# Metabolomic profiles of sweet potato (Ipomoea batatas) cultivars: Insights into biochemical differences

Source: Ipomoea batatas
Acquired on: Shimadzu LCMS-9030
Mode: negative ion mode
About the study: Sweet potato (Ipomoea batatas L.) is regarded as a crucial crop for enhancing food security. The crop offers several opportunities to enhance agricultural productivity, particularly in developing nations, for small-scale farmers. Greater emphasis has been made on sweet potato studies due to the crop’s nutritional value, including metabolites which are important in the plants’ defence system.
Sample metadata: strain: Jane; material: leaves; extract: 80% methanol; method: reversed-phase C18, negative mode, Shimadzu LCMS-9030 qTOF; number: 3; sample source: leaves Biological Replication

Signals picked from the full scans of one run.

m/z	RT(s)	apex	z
555.2101	459	4.2e3	-
481.4898	459	2.8e3	-
481.6131	459	2.5e3	-
482.1375	459	2.4e3	-
483.7832	459	2.1e3	-
602.1642	459	1.8e3	-
481.7844	459	1.8e3	-
556.6324	459	1.5e3	-
483.8824	459	1.1e3	-
481.7362	459	3.1e3	-
481.1987	459	2.8e3	-
555.5922	459	1.7e3	-
581.5681	459	1.6e3	-
581.4146	459	1.5e3	-
989.5348	459	1.4e3	-
572.2935	459	3.2e3	1
556.1496	459	2.3e3	-
481.6655	459	1.9e3	-
556.0123	459	1.9e3	-
582.4149	459	1.7e3	-
582.4643	459	1.7e3	-
555.5698	459	1.5e3	-
445.3393	459	1.4e3	-
582.0091	459	1.4e3	-
483.6220	459	1.3e3	-
484.8488	459	1.2e3	3
484.7990	459	1.1e3	1
483.8201	460	1.5e3	-
484.2170	460	1.3e3	-
581.8305	460	1.6e3	-
988.5251	460	1.5e3	-
481.9165	460	1.5e3	-
483.5455	460	1.1e3	-
555.8506	460	2.1e3	-
581.9884	460	1.6e3	-
968.5575	460	1.5e3	-
483.6512	460	1.5e3	-
555.7709	460	1.4e3	-
582.8589	460	1.3e3	-
582.0295	460	1.2e3	-
585.3042	460	1.1e3	-
255.1771	460	2.0e3	-
482.4161	460	1.9e3	-
581.5862	460	1.9e3	-
556.4827	460	1.2e3	-
484.6641	460	1.1e3	-
482.3714	460	2.6e3	-
556.2037	460	2.1e3	-
483.7547	460	1.9e3	-
582.2512	460	1.7e3	-
484.7713	460	1.3e3	-
582.0679	460	1.1e3	2
482.3882	461	3.0e3	-
484.3893	461	2.3e3	-
556.4287	461	1.9e3	-
483.9839	461	1.3e3	-
582.1310	461	2.1e3	-
583.4320	461	1.6e3	1
483.8407	461	1.5e3	-
483.6025	461	1.5e3	-
582.0193	461	1.4e3	-
582.9989	461	1.4e3	-
481.7141	461	1.4e3	2
483.5152	461	1.3e3	-
483.8083	461	1.3e3	-
581.8514	461	1.1e3	-
481.3909	461	3.2e3	-
552.2648	461	2.2e3	-
581.5574	461	1.3e3	-
581.7208	461	1.2e3	-
556.4488	461	1.6e3	-
483.8632	461	1.3e3	-
484.4151	462	2.4e3	-
583.4800	462	1.8e3	-
582.1025	462	1.7e3	2
484.4410	462	1.4e3	-
484.6375	462	1.2e3	-
555.9465	462	1.2e3	-
583.1337	462	1.2e3	-
483.4770	462	1.1e3	-
582.4526	462	2.8e3	-
581.5728	462	1.6e3	-
481.8154	462	1.5e3	-
481.1806	462	1.4e3	-
681.2297	462	1.2e3	-
651.2897	462	1.1e3	-
483.5704	462	1.9e3	2
483.7323	462	1.8e3	-
581.7397	462	1.6e3	-
639.2662	462	1.1e3	-
583.0303	462	1.2e3	-
582.8922	462	1.1e3	-
581.1438	463	3.3e3	-
484.1620	463	1.3e3	-
482.3633	463	1.3e3	-
616.2968	463	1.1e3	-
549.4023	463	1.1e3	-
483.9586	463	1.7e3	-
559.3114	463	1.6e3	-
481.4927	463	1.5e3	-
533.2896	463	1.5e3	1
582.2340	463	1.4e3	-
457.3726	463	1.1e3	-
615.2933	463	3.2e3	-
535.3866	463	1.7e3	1
379.2864	463	1.3e3	-
483.5431	463	1.2e3	2
555.9323	463	1.1e3	-
447.3549	463	1.4e3	-
555.4003	464	2.2e3	-
447.3761	464	2.1e3	-
484.4188	464	2.1e3	-
447.4672	464	1.8e3	-
484.3890	464	1.4e3	-
581.5914	464	1.0e3	-
659.2617	464	2.2e3	-
556.1205	464	1.1e3	-
582.1215	464	1.6e3	-
548.4464	464	1.2e3	1
582.5400	464	1.1e3	1
481.3619	464	1.2e3	-
445.3604	465	2.0e3	-
581.1112	465	1.5e3	-
581.9934	465	1.2e3	-
548.6962	465	1.3e3	-
555.4126	465	2.4e3	-
951.5008	465	2.0e3	1
481.3773	465	2.6e3	-
648.2335	465	1.8e3	-
447.1898	466	3.3e3	-
448.4431	466	2.3e3	-
484.4003	466	1.5e3	-
379.1954	466	1.4e3	-
421.3551	466	1.3e3	-
581.5597	466	1.2e3	-
953.5158	466	3.8e3	1
447.1657	466	2.5e3	-
337.2057	466	2.3e3	-
601.1838	466	1.4e3	-
445.0947	466	1.4e3	-
445.0103	466	1.3e3	-
547.9502	466	1.3e3	1
581.4202	466	2.5e3	-
929.5177	466	1.5e3	-
895.6681	466	1.3e3	-
445.6667	466	1.2e3	-
581.5853	466	1.1e3	2
995.5657	466	3.0e3	1
931.5333	466	2.2e3	1
607.2584	466	1.3e3	-
445.6799	466	1.2e3	-
449.6026	467	2.1e3	-
445.7888	467	1.3e3	-
547.4720	467	1.2e3	-
581.6059	467	1.1e3	-
547.4273	467	3.3e3	-
483.3988	467	3.9e3	-
647.2311	467	3.6e3	-
447.0739	467	2.0e3	-
589.1830	467	1.2e3	-
421.3602	467	3.7e3	-
581.4331	467	3.1e3	-
445.5734	467	1.3e3	-
449.1193	468	2.6e3	-
450.1377	468	1.8e3	3
421.4648	468	1.5e3	-
445.4346	468	1.5e3	-
582.1466	468	1.5e3	-
445.5428	468	1.1e3	3
449.1424	468	2.5e3	-
422.3437	468	2.1e3	-
450.1036	468	1.8e3	-
445.4857	468	1.4e3	-
448.5133	468	4.3e3	-
449.3926	468	1.9e3	1
450.0689	468	1.8e3	-
450.5393	468	1.5e3	-
447.0550	468	1.3e3	-
446.1495	468	1.1e3	-
447.4770	468	4.0e3	-
895.6804	468	2.0e3	-
422.3579	468	1.9e3	-
447.1178	468	1.8e3	-
547.9935	468	1.1e3	-
448.9629	469	2.3e3	-
449.2242	469	2.3e3	-
581.4142	469	1.9e3	-
445.3746	469	1.5e3	-
578.2163	469	1.1e3	-
448.5404	469	4.0e3	-
448.3399	469	3.5e3	-
448.9913	469	2.2e3	-
421.3346	469	1.6e3	-
548.0759	469	1.2e3	-
449.8044	469	1.1e3	-
564.1628	469	1.1e3	-
355.1590	469	2.6e3	-
449.7574	469	1.6e3	-
896.6709	469	1.2e3	-
602.1873	469	1.1e3	-
